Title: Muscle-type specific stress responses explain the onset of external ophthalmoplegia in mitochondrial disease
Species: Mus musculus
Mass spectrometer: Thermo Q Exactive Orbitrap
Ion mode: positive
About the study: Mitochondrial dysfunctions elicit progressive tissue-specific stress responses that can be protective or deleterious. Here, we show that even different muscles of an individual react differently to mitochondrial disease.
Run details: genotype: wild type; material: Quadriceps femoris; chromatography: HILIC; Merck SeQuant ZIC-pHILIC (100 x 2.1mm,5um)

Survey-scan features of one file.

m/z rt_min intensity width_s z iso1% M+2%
59.061 13.98 1.2e6 54 - - -
61.040 13.98 1.0e6 67 - - -
70.065 13.98 3.8e5 14 - - -
116.071 14.00 9.3e5 7 1 6 -
218.150 14.00 7.8e5 11 - - -
115.087 14.00 5.5e5 17 1 6 -
177.087 14.00 3.1e5 12 - - -
222.170 14.00 2.8e5 15 - - -
202.180 14.00 2.5e5 222 - - -
212.106 14.00 1.9e5 15 - - -
265.112 14.00 1.3e5 24 - - -
158.165 14.00 1.1e5 69 - - -
213.639 14.00 1.1e5 7 - - -
223.116 14.00 8.1e4 42 - - -
549.167 14.00 8.0e4 10 - - -
104.071 14.08 1.9e6 10 - - -
76.076 14.08 3.0e5 20 - - -
74.098 14.12 1.2e5 7 - - -
231.969 14.16 2.3e5 26 - - -
139.988 14.16 1.4e5 53 - - -
233.964 14.16 1.2e5 26 - - -
245.984 14.16 9.7e4 26 - - -
104.071 14.28 1.8e6 18 - - -
83.060 14.28 1.6e6 4 - - -
156.077 14.28 1.2e6 61 - - -
104.107 14.28 1.1e6 8 - - -
132.077 14.28 1.1e6 66 - - -
103.087 14.28 8.5e4 19 - - -
134.118 14.28 8.1e4 25 - - -
180.105 14.36 8.3e4 20 - - -
83.060 14.38 1.8e6 23 - - -
161.129 14.38 8.3e5 13 1 7 -
189.135 14.38 5.6e5 16 1 6 -
325.161 14.42 1.3e5 18 1 13 -
244.141 14.44 1.1e5 16 - - -
74.099 14.46 8.8e4 12 - - -
188.139 14.54 9.2e4 12 - - -
246.156 14.56 2.3e5 13 - - -
83.060 14.60 1.7e6 6 - - -
104.071 14.64 1.5e6 11 - - -
203.007 14.66 1.0e6 24 1 11 16
193.132 14.66 9.2e5 5 2 19 -
284.197 14.66 7.8e5 64 - - -
257.153 14.66 5.9e5 227 - - -
139.123 14.66 4.4e5 235 - - -
137.046 14.66 4.1e5 11 - - -
218.984 14.66 3.3e5 40 - - -
300.984 14.66 2.5e5 94 - - -
259.957 14.66 1.8e5 17 - - -
212.087 14.66 1.6e5 18 - - -
124.041 14.66 1.2e5 12 - - -
221.017 14.66 1.1e5 30 - - -
277.968 14.66 1.0e5 44 - - -
210.170 14.66 9.7e4 6 - - -
275.935 14.66 9.4e4 13 - - -
199.132 14.66 9.0e4 7 - - -
213.160 14.66 8.4e4 6 - - -
137.046 14.81 4.0e5 37 - - -
164.128 14.81 1.5e5 23 - - -
104.071 14.83 1.5e6 11 - - -
74.094 14.85 1.0e5 13 - - -
83.060 14.91 1.8e6 11 - - -
59.061 14.91 1.1e6 12 - - -
123.594 14.93 5.8e5 13 - - -
229.155 14.93 1.8e5 14 - - -
194.139 14.93 9.5e4 17 - - -
84.081 14.95 5.5e5 6 - - -
247.179 14.95 2.7e5 14 - - -
56.050 14.95 1.3e5 18 - - -
365.036 14.99 1.1e5 26 - - -
83.060 15.01 1.5e6 4 - - -
246.195 15.01 2.1e5 12 - - -
58.065 15.01 1.8e5 27 - - -
290.171 15.01 1.1e5 17 - - -
191.103 15.03 2.1e6 13 1 7 -
84.081 15.03 1.3e6 4 1 5 -
203.223 15.03 6.6e5 11 - - -
169.095 15.03 3.2e5 20 - - -
128.071 15.03 1.4e5 27 - - -
210.109 15.03 1.3e5 17 - - -
207.092 15.03 9.1e4 15 - - -
148.116 15.05 1.6e6 14 1 2 -
129.102 15.05 4.5e5 14 1 8 -
59.061 15.07 1.1e6 26 - - -
358.201 15.07 1.0e6 12 1 17 -
293.218 15.07 5.5e5 12 1 15 -
212.087 15.07 1.8e5 13 - - -
246.171 15.07 1.3e5 20 - - -
251.135 15.07 9.5e4 18 - - -
511.141 15.07 7.7e4 13 - - -
84.081 15.09 1.0e6 12 1 6 -
147.119 15.09 2.2e5 13 - - -
212.106 15.09 1.9e5 23 - - -
315.188 15.09 1.6e5 13 - - -
413.165 15.09 1.3e5 13 1 26 -
147.118 15.11 1.2e5 19 - - -
300.689 15.15 1.5e6 6 2 30 -
123.055 15.15 1.2e6 20 - - -
61.040 15.15 9.8e5 28 - - -
95.060 15.15 4.8e5 32 1 6 -
252.163 15.15 2.9e5 5 2 24 -
267.059 15.15 2.7e5 21 - - -
291.640 15.15 1.9e5 23 - - -
214.099 15.15 1.8e5 34 - - -
113.084 15.15 9.8e4 27 - - -
254.161 15.15 8.4e4 26 - - -
74.094 15.21 9.0e4 43 - - -
76.076 15.29 1.1e5 24 - - -
83.060 15.35 1.1e6 4 - - -
137.046 15.39 3.8e5 5 - - -
300.984 15.39 1.9e5 134 - - -
414.884 15.39 8.3e4 21 - - -
61.040 15.49 1.1e6 25 - - -
59.061 15.49 1.0e6 19 - - -
137.046 15.49 4.0e5 5 - - -
357.934 15.49 1.3e5 23 - - -
277.968 15.49 8.7e4 19 - - -
104.071 15.51 1.8e6 19 - - -
83.060 15.51 1.8e6 25 - - -
123.055 15.51 1.2e6 503 - - -
116.071 15.51 3.7e5 73 - - -
102.091 15.51 3.1e5 174 - - -
70.065 15.51 1.9e5 48 - - -
175.180 15.65 9.2e4 13 - - -
158.092 15.67 1.1e6 15 1 6 -
175.111 15.67 4.1e5 12 - - -
386.207 15.67 3.9e5 14 1 14 -
175.129 15.67 1.9e5 14 - - -
349.230 15.67 1.4e5 9 - - -
175.056 15.67 1.1e5 7 - - -
295.065 15.67 1.0e5 15 - - -
393.042 15.67 8.9e4 18 - - -
336.092 15.67 8.8e4 13 - - -
295.078 15.67 8.7e4 15 - - -
61.040 15.69 1.0e6 12 - - -
238.115 15.69 2.7e5 17 1 12 15
235.098 15.69 8.9e4 14 - - -
219.109 15.71 1.6e6 11 1 9 -
104.071 15.71 1.3e6 5 - - -
176.116 15.71 1.1e6 13 1 5 -
70.065 15.71 3.7e5 15 - - -
130.098 15.71 3.4e5 17 - - -
203.223 15.71 2.5e5 8 - - -
197.101 15.71 2.4e5 14 - - -
212.106 15.71 1.5e5 32 - - -
124.041 15.71 1.4e5 21 - - -
228.232 15.71 1.4e5 75 - - -
127.098 15.71 1.4e5 14 - - -
213.094 15.71 1.2e5 98 - - -
60.056 15.71 1.1e5 18 - - -
83.060 15.80 1.4e6 14 - - -
59.061 15.88 8.7e5 7 - - -
104.071 16.00 1.5e6 26 - - -
104.071 16.08 1.7e6 10 - - -
83.060 16.08 1.5e6 5 - - -
83.060 16.12 1.3e6 4 - - -
61.040 16.12 9.4e5 25 - - -
255.097 16.12 8.7e4 30 - - -
137.046 16.24 3.8e5 75 - - -
83.060 16.26 1.4e6 10 - - -
59.061 16.26 9.9e5 25 - - -
104.071 16.28 1.5e6 7 - - -
193.134 16.40 2.2e5 6 - - -
176.962 16.40 2.0e5 35 - - -
181.031 16.40 9.6e4 5 - - -
181.979 16.40 8.2e4 5 - - -
104.071 16.44 1.3e6 10 - - -
83.060 16.44 1.1e6 10 - - -
114.066 16.46 2.1e6 20 - - -
59.061 16.46 8.9e5 16 - - -
104.071 16.54 1.4e6 17 - - -
112.087 16.54 1.3e6 48 - - -
259.957 16.74 1.6e5 23 - - -
212.087 16.74 1.4e5 18 - - -
201.030 16.74 8.3e4 6 - - -
181.979 16.74 8.2e4 6 - - -
137.071 16.78 2.0e6 18 1 7 -
74.098 16.78 9.8e4 8 - - -
104.071 16.80 1.1e6 7 - - -
136.022 16.88 4.3e5 48 - - -
83.060 16.90 1.2e6 7 - - -
61.040 16.90 1.0e6 36 - - -
139.123 16.90 4.6e5 114 - - -
82.053 16.90 2.5e5 99 - - -
74.098 16.94 2.4e5 5 1 7 -
59.061 16.96 8.8e5 25 - - -
123.040 16.98 1.2e6 271 1 13 14
203.007 16.98 9.9e5 23 - - -
143.040 16.98 4.7e5 97 - - -
137.046 16.98 4.0e5 50 - - -
164.067 16.98 3.5e5 423 - - -
139.018 16.98 3.4e5 330 - - -
218.984 16.98 3.1e5 22 - - -
212.085 16.98 1.9e5 22 - - -
212.104 16.98 1.9e5 10 - - -
212.106 16.98 1.5e5 22 - - -
205.004 16.98 1.4e5 23 - - -
221.017 16.98 1.3e5 103 - - -
212.109 16.98 1.0e5 7 - - -
104.071 17.04 1.2e6 8 - - -
136.022 17.12 3.8e5 12 - - -
104.071 17.26 1.4e6 14 - - -
61.040 17.26 9.8e5 12 1 1 -
212.105 17.28 1.2e5 11 - - -
83.060 17.36 8.5e5 6 - - -
83.060 17.46 9.8e5 6 - - -
124.041 17.46 1.3e5 18 - - -
104.071 17.58 1.5e6 20 - - -
83.060 17.58 1.1e6 11 - - -
61.040 17.58 1.1e6 12 - - -
59.061 17.58 8.1e5 22 - - -
104.071 17.68 1.1e6 6 - - -
83.060 17.80 9.3e5 12 - - -
104.071 17.82 1.3e6 11 - - -
136.022 17.82 3.9e5 48 - - -
300.645 17.90 2.8e5 164 2 22 -
291.640 17.90 2.3e5 5 - - -
212.085 17.90 1.8e5 49 - - -
196.080 17.90 1.5e5 36 - - -
204.007 17.90 1.0e5 24 - - -
172.153 17.90 8.1e4 90 - - -
239.970 17.90 8.1e4 5 - - -
285.200 17.92 1.1e5 110 - - -
195.088 18.00 3.0e5 133 - - -
213.094 18.00 1.3e5 67 - - -
104.071 18.02 1.4e6 11 - - -
83.060 18.02 9.2e5 10 - - -
59.061 18.02 8.1e5 14 - - -
90.055 18.02 5.1e5 95 - - -
136.022 18.02 3.7e5 6 - - -
59.061 18.16 9.8e5 5 - - -
104.071 18.20 1.5e6 16 - - -
83.060 18.20 9.3e5 12 - - -
136.022 18.20 4.1e5 49 - - -
102.091 18.20 3.2e5 105 - - -
143.040 18.22 6.8e5 104 - - -
137.046 18.22 3.4e5 73 - - -
199.990 18.22 2.0e5 35 - - -
124.041 18.22 1.4e5 20 - - -
173.081 18.22 9.1e4 34 - - -
59.061 18.34 9.1e5 55 - - -
83.060 18.34 7.9e5 4 - - -
104.071 18.52 1.2e6 36 - - -
61.040 18.70 1.1e6 68 - - -
198.001 18.72 2.7e5 16 - - -
212.085 18.72 1.6e5 20 - - -
58.065 18.72 1.3e5 202 - - -
181.031 18.72 1.0e5 12 - - -
253.967 18.72 1.0e5 122 - - -
201.030 18.72 9.7e4 16 - - -
179.990 18.72 8.8e4 7 - - -
160.076 18.72 8.6e4 42 - - -
260.997 18.72 8.5e4 13 - - -
139.123 18.86 5.3e5 116 - - -
137.046 18.86 2.5e5 26 - - -
83.060 18.96 7.6e5 5 - - -
136.022 19.00 3.5e5 14 - - -
212.085 19.00 1.5e5 20 - - -
124.041 19.00 1.4e5 25 - - -
212.087 19.00 1.3e5 16 - - -
104.071 19.06 1.1e6 7 - - -
61.040 19.14 1.1e6 25 - - -
104.071 19.14 1.1e6 12 - - -
139.123 19.16 4.2e5 8 - - -
90.055 19.30 3.7e5 8 - - -
74.095 19.30 8.5e4 5 - - -
247.983 19.40 8.1e4 145 - - -
83.060 19.42 8.1e5 19 - - -
59.061 19.42 6.9e5 28 - - -
102.128 19.42 1.0e5 84 - - -
83.060 19.48 7.9e5 25 - - -
136.022 19.48 3.8e5 22 - - -
143.040 19.50 7.6e5 71 - - -
137.046 19.50 2.8e5 114 - - -
124.041 19.50 1.2e5 22 - - -
141.051 19.62 2.3e5 295 - - -
104.071 19.66 1.3e6 50 - - -
119.040 19.66 5.4e5 145 - - -
136.022 19.66 3.9e5 23 - - -
212.087 19.66 1.2e5 32 - - -
74.094 19.66 9.4e4 31 - - -
212.085 19.72 1.3e5 64 - - -
175.990 19.72 1.2e5 71 - - -
102.013 19.72 9.1e4 153 - - -
212.104 19.74 1.6e5 34 - - -
61.040 19.80 1.3e6 50 - - -
136.022 19.94 4.5e5 24 - - -
168.069 19.94 7.9e4 32 - - -
83.060 19.96 6.7e5 22 - - -
69.045 19.96 2.9e5 563 - - -
120.024 20.02 8.8e4 139 - - -
114.066 20.08 2.1e6 10 - - -
214.090 20.16 1.6e6 83 1 8 2
197.017 20.16 2.3e5 42 - - -
212.106 20.16 1.8e5 31 - - -
180.003 20.16 1.6e5 29 - - -
166.046 20.16 1.5e5 79 - - -
231.116 20.16 1.2e5 83 - - -
201.030 20.16 1.1e5 29 - - -
181.031 20.16 1.1e5 26 - - -
144.066 20.16 1.1e5 415 - - -
136.076 20.16 9.5e4 260 - - -
203.993 20.16 7.7e4 58 - - -
59.061 20.20 1.4e6 19 - - -
123.040 20.24 1.0e6 85 1 4 -
74.060 20.24 4.9e5 241 - - -
97.991 20.24 2.1e5 335 - - -
212.085 20.24 1.3e5 31 - - -
124.041 20.24 1.2e5 26 - - -
102.055 20.24 8.4e4 92 - - -
59.061 20.26 1.9e6 4 - - -
82.014 20.26 1.2e5 336 - - -
74.099 20.30 7.7e4 6 - - -
104.071 20.38 1.3e6 10 - - -
139.018 20.38 2.7e5 16 - - -
212.106 20.38 9.5e4 24 - - -
136.022 20.44 3.8e5 11 - - -
122.006 20.44 8.4e4 22 - - -
139.123 20.52 6.2e5 92 1 10 -
75.100 20.52 5.3e5 73 - - -
203.223 20.52 2.1e5 22 - - -
223.064 20.52 1.1e5 19 - - -
104.071 20.54 1.0e6 10 - - -
143.154 20.54 1.4e5 76 - - -
100.112 20.54 1.3e5 179 - - -
400.244 20.54 1.1e5 24 - - -
428.276 20.56 1.3e5 19 - - -
163.075 20.56 1.1e5 18 - - -
83.060 20.58 1.1e6 13 - - -
279.159 20.58 4.7e5 14 1 21 -
327.008 20.58 4.5e5 17 1 9 81
115.123 20.58 3.1e5 26 1 10 -
391.284 20.58 2.4e5 16 1 30 -
371.316 20.58 2.2e5 17 1 21 -
177.055 20.58 1.8e5 11 - - -
436.342 20.58 1.7e5 13 1 27 -
350.327 20.58 1.6e5 14 1 19 -
223.097 20.58 1.3e5 16 - - -
416.373 20.58 1.1e5 13 1 28 -
239.128 20.58 1.1e5 17 - - -
331.002 20.58 1.1e5 18 - - -
306.300 20.58 1.1e5 13 - - -
394.353 20.58 9.7e4 13 - - -
776.231 20.58 9.2e4 6 1 65 66
284.961 20.58 8.9e4 8 - - -
286.958 20.58 8.8e4 12 - - -
298.274 20.58 8.4e4 10 - - -
310.201 20.58 8.2e4 16 - - -
313.191 20.58 7.9e4 13 - - -
289.274 20.58 7.9e4 13 - - -
149.023 20.60 6.4e5 13 1 8 -
324.217 20.60 1.2e5 13 1 23 -
388.342 20.60 8.5e4 18 1 29 -
464.374 20.60 8.4e4 17 - - -
107.070 20.60 7.8e4 22 - - -
111.092 20.61 2.0e5 22 - - -
149.060 20.61 1.0e5 17 - - -
144.138 20.61 7.9e4 22 - - -
142.948 20.63 1.5e5 41 - - -
516.426 20.65 1.7e5 14 1 30 -
544.457 20.65 1.7e5 14 1 33 -
419.316 20.65 1.6e5 17 - - -
708.511 20.65 7.8e4 13 1 62 -
164.930 20.67 1.2e5 40 - - -
680.480 20.69 1.1e5 13 1 47 -
83.060 20.73 1.9e6 10 - - -
256.264 20.73 1.7e5 11 1 17 -
228.232 20.73 1.7e5 18 1 16 -
237.196 20.73 1.5e5 17 - - -
200.201 20.73 1.3e5 13 - - -
172.170 20.73 1.2e5 18 - - -
238.180 20.73 1.1e5 14 - - -
182.165 20.73 8.6e4 20 - - -
82.053 20.75 5.0e5 12 - - -
184.181 20.75 1.1e5 42 - - -
210.197 20.75 9.3e4 42 - - -
366.373 20.75 7.7e4 19 - - -
113.107 20.78 3.3e5 22 - - -
225.196 20.78 8.4e4 16 - - -
70.065 20.80 1.4e5 248 - - -
122.097 20.80 1.0e5 19 - - -
114.066 20.88 2.1e6 5 - - -
181.170 20.92 1.6e5 8 - - -
158.097 20.92 1.2e5 14 - - -
167.154 20.92 9.0e4 13 - - -
82.053 21.02 9.8e5 10 - - -
202.180 21.06 1.2e6 29 1 12 -
212.212 21.06 8.9e4 87 - - -
213.102 21.06 8.5e4 7 - - -
64.016 21.08 3.5e5 29 - - -
198.128 21.14 1.4e5 13 - - -
227.064 21.26 2.5e5 14 1 16 -
104.071 21.36 1.1e6 33 - - -
178.986 21.36 9.6e4 79 - - -
82.053 21.42 1.5e6 12 - - -
104.071 21.50 1.0e6 9 - - -
82.053 21.52 1.4e6 7 1 4 -
139.988 21.62 1.3e5 79 - - -
82.053 21.64 1.7e6 17 - - -
104.071 21.64 1.1e6 17 - - -
